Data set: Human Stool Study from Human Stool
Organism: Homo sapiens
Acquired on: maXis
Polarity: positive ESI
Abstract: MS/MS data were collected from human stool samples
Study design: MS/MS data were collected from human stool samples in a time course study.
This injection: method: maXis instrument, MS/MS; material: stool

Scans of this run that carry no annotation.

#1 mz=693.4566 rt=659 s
++++ [> 70 %]:
399.2505,321.2388,371.1855,395.2674
+++ [30–70 %]:
388.1835,395.2121,375.1856,322.2448,357.1671,215.0614,373.1864,377.2561,393.1992,374.1874,310.1251,185.0100,393.2538,391.2408

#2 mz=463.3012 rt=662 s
++++ [> 70 %]:
165.0906
+++ [30–70 %]:
463.3014,403.2820
++ [10–30 %]:
149.0953,166.0963
+ [≤ 10 %]:
461.2746,150.0962,151.0770,273.1819,355.2701,429.3461,189.1226,213.1254,190.1341,214.0405,228.1488,208.1462,126.0238

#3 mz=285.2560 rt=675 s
++++ [> 70 %]:
223.1239,209.1081
+++ [30–70 %]:
224.1276,109.1030,105.0689,253.1313,195.0880,143.0838,146.1072,187.1048,185.1305,145.0995,230.1304,217.1605,133.1040,121.1032,191.1770,201.1264

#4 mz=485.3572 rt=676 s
++++ [> 70 %]:
485.3577
+ [≤ 10 %]:
321.2773,165.1329,145.0998,483.3544,107.0894,189.1616,412.0763,204.0967,324.1481,109.1064,135.0822,177.0018,127.0770,220.1733,232.0989,242.1781,375.2005

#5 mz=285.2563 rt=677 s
++++ [> 70 %]:
253.1337,149.1326,209.1028,135.1168,105.0689,177.1623,223.1242,121.1010,158.1044,107.0844,216.1086,108.0740,135.0459
+++ [30–70 %]:
145.1047,189.1662,139.1136,201.1221,129.0723

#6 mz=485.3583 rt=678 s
++++ [> 70 %]:
485.3580
++ [10–30 %]:
303.1939,287.2004
+ [≤ 10 %]:
223.1653,145.0336,163.1161,255.2492,134.0998,319.8288,483.3352,139.1178,153.0924,251.0587,155.0069,281.1171,348.2169,365.1845,483.3824

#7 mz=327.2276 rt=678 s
++++ [> 70 %]:
327.2278
++ [10–30 %]:
282.2748,193.0467,188.1195,132.0042,125.0973
+ [≤ 10 %]:
227.0603,279.9120,133.8974,136.0751,325.2111,121.0991,131.0855,164.1102,272.2071,325.2706,189.1350,182.0326

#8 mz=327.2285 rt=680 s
++++ [> 70 %]:
327.2289
++ [10–30 %]:
95.0873,267.1592,281.1904,126.0506,96.0624,167.0798,93.0684,179.0040
+ [≤ 10 %]:
178.1036,255.1316,124.0811,176.1513,182.9724,303.1841,107.9748,141.0375,178.0798

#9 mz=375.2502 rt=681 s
++++ [> 70 %]:
375.2484
++ [10–30 %]:
113.0613,293.2453,95.0540
+ [≤ 10 %]:
123.9661,177.0892,327.2226,293.3181,316.2769,116.9638,163.1542,216.1103,121.1101,117.0734,161.1016,317.1755,111.0807,135.1192

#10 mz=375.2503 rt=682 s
++++ [> 70 %]:
375.2493
++ [10–30 %]:
113.0622,293.2440,107.0867
+ [≤ 10 %]:
294.2506,105.0681,327.1439,168.9920,76.0652,190.0385,221.0565,155.8025,315.1012,231.1343,117.0714,248.2450,321.1881,127.0750

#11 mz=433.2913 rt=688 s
++++ [> 70 %]:
433.2892
++ [10–30 %]:
151.0742
+ [≤ 10 %]:
330.8642,257.1873,293.2124,335.2390,160.1191,358.1889,259.0966,273.8592,123.1155,125.0240,364.7743,120.0885,163.0755,223.0347,177.8040,291.2362

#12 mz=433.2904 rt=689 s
++++ [> 70 %]:
433.2905
++ [10–30 %]:
373.2339,222.1241,151.0724,201.1273,373.2698,264.2087
+ [≤ 10 %]:
203.1501,370.7664,187.0086,350.9668,200.9764,388.2605,357.3072,135.1190,230.1406,192.0676,157.0228
